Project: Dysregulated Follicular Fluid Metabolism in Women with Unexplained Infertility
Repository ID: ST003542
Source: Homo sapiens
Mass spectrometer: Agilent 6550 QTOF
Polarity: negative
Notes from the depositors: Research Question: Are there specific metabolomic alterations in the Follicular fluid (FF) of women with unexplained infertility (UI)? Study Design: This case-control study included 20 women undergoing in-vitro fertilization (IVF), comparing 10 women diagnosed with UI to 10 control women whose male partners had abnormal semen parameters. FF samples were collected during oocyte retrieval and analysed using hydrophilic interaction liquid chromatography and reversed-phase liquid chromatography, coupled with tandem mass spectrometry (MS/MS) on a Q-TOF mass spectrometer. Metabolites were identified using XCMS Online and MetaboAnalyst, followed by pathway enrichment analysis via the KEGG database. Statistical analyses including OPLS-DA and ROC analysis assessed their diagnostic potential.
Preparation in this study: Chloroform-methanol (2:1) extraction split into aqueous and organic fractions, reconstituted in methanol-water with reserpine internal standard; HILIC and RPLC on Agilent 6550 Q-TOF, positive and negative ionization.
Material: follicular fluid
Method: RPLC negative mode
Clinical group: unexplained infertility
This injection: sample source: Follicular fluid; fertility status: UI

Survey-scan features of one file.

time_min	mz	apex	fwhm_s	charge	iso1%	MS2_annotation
1.41	216.9071	3.7e3	17	-	-
1.51	154.9165	4.1e3	20	-	-
1.52	245.0912	1.2e4	18	1	19
2.05	242.0783	2.2e4	10	1	8
2.05	219.8438	9.3e3	245	-	-
2.05	257.8173	5.9e3	242	-	-
2.07	255.8203	6.0e3	244	-	-
2.07	292.0702	5.6e3	9	1	10
2.09	221.8414	6.6e3	255	1	10
3.29	142.0649	9.9e3	21	1	14
4.71	397.1768	2.9e4	21	1	24
4.96	153.8672	4.5e3	243	-	-
5.15	395.1607	1.0e4	19	1	21
5.17	383.1511	1.2e4	30	1	24
5.48	421.1399	8.4e3	23	1	25
5.54	374.2198	4.3e4	11	1	20
5.63	322.1770	5.2e3	11	1	22
5.64	143.1062	9.3e3	11	1	8
5.64	381.1361	6.3e3	36	1	37
5.64	134.0726	5.5e3	13	-	-
5.72	347.2198	4.0e3	34	1	22
5.79	293.1736	8.0e3	26	1	21
5.86	134.8925	7.7e3	295	-	-
5.97	410.2208	2.5e5	21	1	19
5.97	374.2435	4.6e4	21	1	22
5.97	742.4093	2.7e4	27	1	47
5.97	425.1154	2.1e4	41	1	23
5.97	420.2485	9.8e3	21	1	29
5.97	489.2417	6.2e3	23	1	32
5.97	785.4718	5.1e3	21	1	54
6.00	367.1581	6.6e5	39	1	20
6.07	350.2081	4.6e3	21	1	27
6.10	171.1376	8.4e3	21	1	12
6.14	487.3041	3.1e4	11	1	25
6.14	134.0729	4.1e3	24	-	-
6.18	744.4211	1.3e4	29	1	42
6.21	345.2053	8.0e3	30	1	25
6.33	429.1278	4.8e3	47	1	24
6.33	365.1868	4.5e3	27	1	25
6.38	369.1727	3.0e5	45	1	18
6.38	427.1273	1.4e4	41	1	21
6.38	497.2657	5.8e3	32	1	35
6.48	465.2476	1.1e4	26	1	28
6.53	390.2380	5.0e3	34	1	24
6.58	600.3883	9.9e3	12	1	35
6.67	421.1533	1.8e4	31	1	20
6.67	415.2133	4.0e3	41	1	23
6.76	413.2001	4.4e3	53	1	32
6.82	130.8881	1.0e4	163	-	-
6.82	170.8324	5.1e3	142	-	-
6.93	128.8910	9.7e3	157	-	-
6.93	464.2997	3.8e3	24	1	31
6.98	447.1327	4.2e3	38	1	28
7.13	487.2992	1.2e4	37	-	-
7.19	643.2418	5.9e4	29	1	34
7.19	132.8842	4.9e3	147	-	-
7.23	486.3019	1.1e4	22	-	-
7.23	479.2547	4.2e3	70	-	-
7.23	150.8857	4.1e3	152	-	-
7.36	380.9881	3.7e3	83	1	17
7.39	395.1887	6.3e4	46	1	21
7.43	397.2031	3.8e4	64	1	23
7.46	483.2874	1.4e5	32	1	27
7.46	546.2949	9.0e3	32	1	26
7.51	506.2637	4.3e3	26	-	-
7.55	448.3057	4.7e4	26	1	27
7.55	496.3011	5.1e3	34	-	-
7.57	399.2184	2.3e4	49	1	23
7.57	337.2364	4.6e3	37	-	-
7.68	481.2744	2.3e4	39	1	29
7.68	498.2872	3.9e3	32	1	42
7.72	418.9937	3.9e3	111	-	-
7.85	172.8361	5.8e3	275	1	14
7.92	443.2782	1.4e4	35	1	32
7.92	449.2529	8.4e3	32	-	-
7.92	462.9982	3.8e3	109	-	-
7.96	284.2217	7.5e3	32	1	24
8.04	293.2103	1.4e4	30	1	16
8.04	333.1147	1.1e4	45	1	21
8.04	523.0017	3.7e3	109	-	-
8.10	265.1466	5.6e4	45	1	12
8.10	450.2591	4.4e3	44	-	-
8.16	502.2709	1.0e5	31	1	21
8.16	512.2949	5.9e3	34	1	37
8.16	560.2272	4.3e3	34	1	37
8.21	429.2973	4.8e3	53	1	37
8.21	587.0100	4.1e3	93	1	19
8.21	474.2612	3.9e3	28	-	-
8.29	297.1517	3.5e4	37	1	17
8.29	383.2567	6.7e3	37	1	32
8.35	478.2930	1.3e5	28	1	22
8.35	552.2858	2.8e4	20	1	27
8.35	576.2844	2.5e4	24	1	29
8.35	586.2438	7.7e3	25	1	30
8.35	311.2005	7.4e3	20	1	23
8.35	253.2157	4.5e3	32	-	-
8.35	488.9970	3.8e3	111	-	-
8.35	605.0108	3.7e3	88	-	-
8.43	431.3155	5.6e4	29	1	28
8.43	529.2907	5.0e4	20	-	-
8.43	467.2923	2.3e4	32	1	25
8.43	309.1722	1.5e4	35	1	15
8.43	526.2937	1.3e4	40	1	37
8.43	538.3126	1.2e4	29	1	32
8.43	353.1981	8.0e3	35	1	20
8.43	439.2480	7.1e3	43	1	29
8.43	295.2262	5.6e3	36	1	28
8.43	279.1627	5.2e3	32	-	-
8.43	534.2350	4.9e3	22	-	-
8.43	555.0059	4.3e3	82	-	-
8.43	601.0149	3.7e3	88	-	-
8.49	476.2775	8.8e4	27	1	24	LPE 18:2, C23H44NO7P [M-H]-
8.49	516.2852	5.2e4	24	1	24
8.49	466.2923	3.8e4	24	-	-
8.49	612.2592	2.3e4	23	1	33
8.49	397.2732	2.0e4	32	1	29
8.49	465.2718	5.4e3	71	-	-
8.49	395.2566	5.0e3	32	1	28
8.49	319.2261	4.7e3	55	1	31
8.49	619.0126	3.6e3	180	-	-
8.57	500.2776	5.4e4	29	1	25
8.57	995.6101	1.5e4	24	1	54
8.57	636.2570	5.7e3	19	1	32
8.57	441.2576	4.8e3	48	1	34
8.57	830.4997	4.2e3	24	1	41
8.62	554.3023	1.2e6	26	1	29
8.62	504.3099	6.8e5	26	1	25	C25H47NO7P-
8.62	578.3022	3.2e5	26	1	27
8.62	564.3305	1.2e5	32	1	26
8.62	529.3085	4.9e4	18	-	-
8.62	311.1678	4.7e4	47	1	18
8.62	279.2319	2.9e4	59	1	17
8.62	971.6093	1.4e4	23	1	54
8.62	303.2320	6.8e3	62	1	26
8.70	588.3297	3.2e4	31	1	31
8.70	524.2774	2.4e4	32	1	30
8.70	605.3045	5.6e3	23	-	-
8.74	452.2774	7.5e4	65	1	22	LPE 16:0, C21H44NO7P [M-H]-
8.74	271.2269	4.7e4	31	1	16
8.74	602.3017	4.6e4	36	1	31
8.74	321.2399	3.1e4	23	1	20
8.74	595.2884	1.3e4	39	1	31	LPI 18:2, C27H49O12P [M-H]-
8.74	947.6106	1.2e4	26	1	45
8.74	553.3109	6.6e3	28	-	-
8.74	612.3295	5.9e3	39	1	41
8.83	297.2425	2.3e4	31	1	19
8.83	345.2427	1.2e4	31	1	22
8.83	806.5004	6.8e3	34	1	52
8.87	255.2323	7.9e4	46	1	17
8.87	619.2888	4.8e4	39	1	30
8.96	530.3030	3.2e6	46	1	24
8.96	480.3103	2.4e6	46	1	24
8.96	540.3319	5.2e5	43	1	26
8.96	483.3113	1.1e4	46	-	-
8.96	973.6259	9.9e3	31	1	58
9.00	436.2824	1.3e4	26	1	26
9.09	347.2591	1.4e5	24	1	21
9.09	580.3146	6.2e4	26	1	27
9.09	323.2585	3.6e4	24	1	21
9.09	383.2353	1.5e4	28	1	29
9.09	293.1783	1.3e4	91	1	18
9.09	590.3443	8.7e3	39	1	35
9.09	621.3002	6.4e3	46	1	39
9.09	359.2348	5.0e3	23	-	-
9.14	604.3099	2.2e4	53	1	31
9.14	820.5169	9.2e3	39	1	47
9.14	371.2584	4.4e3	23	-	-
9.22	566.3469	1.0e5	30	1	26
9.22	421.2263	1.0e4	59	1	24
9.22	415.3203	6.7e3	26	1	31
9.22	462.2988	6.6e3	30	-	-
9.22	433.2355	4.5e3	46	1	35
9.27	556.3185	8.3e5	35	1	27
9.27	506.3265	4.8e5	35	1	24
9.27	325.1841	7.5e4	43	1	18
9.27	514.3072	3.8e4	32	1	24
9.27	464.3150	3.8e4	43	1	27
9.27	588.2613	2.4e4	58	1	27
9.27	327.2321	8.9e3	32	1	30
9.27	597.3041	8.4e3	35	-	-
9.27	524.3323	5.1e3	35	1	40
9.27	598.2938	4.7e3	58	-	-
9.34	516.3199	4.6e4	30	1	24
9.34	466.3296	3.4e4	30	1	25
9.34	299.2586	1.9e4	30	1	19
9.34	606.3289	1.3e4	20	-	-
9.34	614.2755	1.3e4	24	1	31
9.34	975.6415	1.1e4	40	1	48
9.34	391.2829	6.4e3	27	-	-
9.34	526.3494	5.2e3	35	1	39
9.34	337.2049	4.6e3	42	-	-
9.39	544.3203	7.6e4	27	1	26
9.39	542.3372	4.4e4	54	1	26
9.39	494.3256	4.3e4	27	1	24
9.39	582.3299	3.7e4	26	1	29
9.39	492.3461	2.6e4	34	1	30
9.39	325.2742	1.4e4	26	1	20
9.39	373.2741	7.6e3	27	1	27
9.39	608.3307	4.1e3	31	-	-
9.39	455.3700	3.8e3	34	-	-
9.39	412.2994	3.6e3	23	-	-
9.46	281.2481	2.9e4	43	1	18
9.46	552.3645	4.5e3	38	1	40
9.46	483.3675	4.5e3	46	-	-
9.46	592.3607	4.4e3	35	-	-
9.46	538.2672	4.0e3	31	-	-
9.46	461.3260	3.8e3	50	-	-
9.54	339.1997	4.9e4	46	1	22
9.54	329.2477	8.6e3	31	1	25
9.59	375.2897	7.6e3	27	-	-
9.59	463.2259	3.6e3	35	-	-
9.66	568.3636	3.3e5	28	1	25
9.66	283.2636	4.6e4	36	1	19
9.66	437.3261	5.2e3	48	-	-
9.66	670.2308	5.1e3	36	-	-
9.66	327.2893	3.8e3	28	-	-
9.73	558.3346	2.8e6	28	1	26
9.73	508.3422	1.5e6	28	1	26
9.73	616.2920	5.1e4	40	1	25
9.73	331.2636	1.1e4	28	1	25
9.73	594.3775	9.8e3	31	1	32
9.73	862.5641	5.5e3	28	1	56
9.73	626.3203	4.8e3	32	-	-
9.73	451.3415	4.5e3	33	-	-
9.79	584.3493	9.4e4	31	1	27
9.79	534.3568	3.6e4	31	1	32
9.79	463.3425	1.6e4	39	-	-
9.79	489.3575	9.2e3	36	-	-
9.79	391.2268	8.1e3	36	1	23
9.79	425.3079	5.4e3	24	-	-
9.79	419.3159	4.8e3	20	-	-
9.79	668.2329	4.6e3	36	-	-
9.79	485.3833	4.3e3	27	-	-
9.86	439.3753	1.9e4	24	-	-
9.86	475.3541	9.1e3	20	-	-
9.86	676.2488	4.4e3	40	-	-
9.86	443.3164	4.2e3	20	-	-
9.93	357.2796	3.4e4	24	1	22
9.93	465.3572	1.7e4	39	-	-
9.93	393.2562	1.5e4	24	1	25
9.93	653.3013	9.9e3	24	1	35
9.93	427.3215	9.3e3	24	-	-
9.93	421.3319	7.0e3	24	-	-
9.93	546.3486	5.5e3	24	-	-
9.93	428.3205	4.7e3	20	-	-
9.93	417.2394	4.2e3	28	-	-
9.93	553.4062	3.6e3	24	-	-
9.93	571.3667	3.6e3	24	-	-
9.99	445.3330	5.0e4	20	1	32
9.99	537.4156	4.8e4	20	1	32
9.99	467.3737	3.4e4	24	1	26
9.99	572.3506	1.8e4	24	1	32
9.99	494.3608	1.1e4	20	-	-
9.99	522.3564	8.2e3	24	1	33
9.99	513.4141	6.4e3	24	-	-
9.99	427.3768	5.4e3	20	-	-
9.99	545.3538	5.0e3	16	-	-
10.05	671.2696	4.6e5	20	1	35
10.05	539.4323	1.5e5	20	1	30
10.05	441.3943	4.7e4	20	1	27
10.05	491.3735	2.3e4	28	-	-
10.05	425.3632	1.5e4	24	1	26
10.05	433.3424	1.5e4	20	1	28
10.05	397.3676	1.5e4	20	-	-
10.05	511.3987	1.2e4	32	1	31
10.05	681.2963	1.2e4	20	-	-
10.05	479.3698	9.9e3	24	-	-
10.05	535.3964	9.5e3	36	-	-
10.05	561.4118	7.3e3	20	-	-
10.05	478.3717	6.2e3	16	-	-
10.05	533.3834	6.0e3	32	-	-
10.05	421.3669	5.8e3	24	-	-
10.05	409.3661	5.2e3	16	-	-
10.05	359.2939	4.8e3	20	-	-
10.05	457.3435	4.6e3	24	-	-
10.13	473.2828	8.9e4	20	1	28
10.13	612.3806	6.2e4	20	1	32
10.13	162.8385	5.0e4	58	-	-
10.13	586.3624	4.4e4	16	1	29
10.13	449.3621	3.4e4	20	1	26
10.13	517.3895	2.6e4	29	1	35
10.13	562.3883	2.0e4	20	-	-
10.13	164.8356	1.7e4	54	-	-
10.13	536.3736	1.6e4	20	-	-
10.13	583.2563	9.0e3	29	-	-
10.13	596.3882	8.5e3	20	1	49
10.13	419.2562	6.0e3	20	-	-
10.13	622.4080	5.6e3	20	-	-
10.13	515.3727	5.5e3	34	-	-
10.13	437.3598	5.0e3	44	-	-
10.13	471.3442	4.3e3	24	-	-
10.19	493.3891	4.5e4	26	1	32
10.19	495.4040	3.6e4	22	1	31
10.19	519.4049	3.3e4	29	1	36
10.19	411.3838	2.7e4	16	1	28
10.19	473.3625	2.7e4	16	1	29
10.19	451.3775	9.7e3	22	-	-
10.19	423.3812	9.3e3	16	-	-
10.19	459.3560	9.1e3	16	-	-
10.19	385.3107	5.0e3	16	-	-
10.19	542.8462	4.8e3	26	-	-
10.19	607.4548	4.6e3	26	-	-
10.19	544.8438	4.2e3	29	-	-
10.19	540.8491	3.6e3	26	-	-
10.26	521.4213	9.6e4	21	1	31
10.26	160.8415	5.0e4	58	-	-
10.26	475.3776	1.7e4	17	1	32
10.26	545.4198	1.5e4	26	-	-
10.26	598.3993	1.2e4	21	-	-
10.26	609.4696	7.2e3	29	-	-
10.26	381.3362	5.5e3	17	-	-
10.26	543.4047	4.7e3	21	-	-
10.26	600.3971	4.6e3	21	-	-
10.26	499.3763	4.2e3	29	-	-
10.33	593.4792	1.8e5	26	1	35
10.33	197.8076	1.3e5	54	-	-
10.33	591.4612	3.9e4	30	1	39
10.33	501.3942	2.3e4	21	1	29
10.33	565.4458	1.7e4	30	1	38
10.33	589.4452	1.2e4	30	1	39
10.33	615.4582	7.3e3	22	-	-
10.33	193.8147	6.2e3	54	-	-
10.33	563.4272	6.1e3	34	-	-
10.33	557.3961	5.0e3	21	-	-
10.33	172.8401	3.8e3	58	-	-
10.42	595.4953	3.9e5	18	1	35
10.42	195.8105	1.1e5	54	-	-
10.42	199.8044	5.4e4	58	-	-
10.42	567.4629	4.7e4	30	1	33
10.42	503.4095	2.1e4	18	1	31
10.42	547.4355	1.8e4	26	-	-
10.42	617.4743	1.3e4	22	1	36
10.42	201.8012	1.1e4	58	-	-
10.42	571.4367	1.0e4	22	-	-
10.42	483.3829	7.1e3	22	-	-
10.42	605.4068	5.8e3	18	-	-
10.48	549.4523	6.3e4	26	1	33
10.48	573.4528	4.5e4	22	1	36
10.48	894.5709	4.4e3	22	-	-
10.56	575.4683	8.9e4	26	1	34
10.56	896.5876	5.1e4	20	1	46
10.56	569.4779	5.1e4	30	1	32
10.56	529.4255	1.3e4	22	1	42
10.56	579.3908	7.9e3	16	-	-
10.56	525.4496	6.7e3	16	-	-
10.56	624.4161	6.1e3	26	1	44
10.56	681.4718	5.5e3	34	-	-
10.56	640.4107	5.1e3	16	-	-
10.62	577.4830	7.5e4	20	1	33
10.62	551.4677	7.4e4	20	1	36
10.62	734.5345	3.6e4	20	-	-
10.62	707.4897	1.9e4	20	1	40
10.62	626.4307	1.7e4	17	1	36
10.62	531.4402	1.3e4	20	1	35
10.62	600.4128	4.6e3	17	-	-
10.62	501.3132	4.3e3	16	-	-
10.62	695.4894	3.8e3	17	-	-
10.62	619.4718	3.8e3	26	-	-
10.62	383.3526	3.8e3	16	-	-
10.69	735.5238	3.8e5	21	1	43
10.69	709.5064	1.5e5	17	1	38
10.69	557.4577	1.0e5	17	1	35
10.69	685.5294	5.7e4	21	1	38
10.69	659.5132	3.2e4	17	1	36
10.69	609.5090	2.2e4	17	1	36
10.69	465.3042	1.9e4	21	1	30
10.69	645.4861	1.2e4	17	1	39
10.69	635.5238	1.1e4	21	-	-
10.69	533.4556	8.1e3	17	-	-
10.69	671.4992	7.7e3	21	1	46
10.75	723.5216	5.4e4	24	1	42
10.75	559.4718	4.7e4	21	1	36
10.75	611.5251	4.7e4	21	1	38
10.75	647.5006	3.1e4	21	1	35
10.75	673.5202	1.6e4	17	1	41
10.75	637.5382	1.3e4	21	1	35
10.75	797.4942	1.2e4	17	-	-
10.75	761.5355	7.8e3	21	-	-
10.75	535.4715	5.2e3	21	-	-
10.85	737.5374	8.1e5	24	1	44
10.85	687.5452	1.2e5	17	1	40
10.85	571.4977	9.1e4	20	-	-
10.85	762.5116	2.2e4	17	-	-
10.85	714.5090	1.3e4	20	1	44
10.85	561.4859	1.2e4	24	1	39
10.85	537.4873	7.6e3	17	-	-
10.85	713.5559	5.5e3	21	-	-
10.85	808.5211	3.7e3	20	-	-
10.91	722.5152	3.4e4	21	-	-
10.91	763.5480	3.4e4	25	-	-
10.91	764.5352	2.2e4	25	-	-
10.91	814.5168	1.6e4	21	1	46
10.91	790.5932	7.2e3	17	-	-
10.91	698.5110	6.6e3	21	1	45
10.91	563.5019	5.6e3	17	-	-
10.91	509.3312	5.6e3	17	-	-
10.91	493.3361	5.2e3	25	-	-
10.91	720.5065	4.1e3	16	-	-
10.98	745.5205	1.6e5	16	1	56
10.98	599.5294	1.2e5	16	1	36
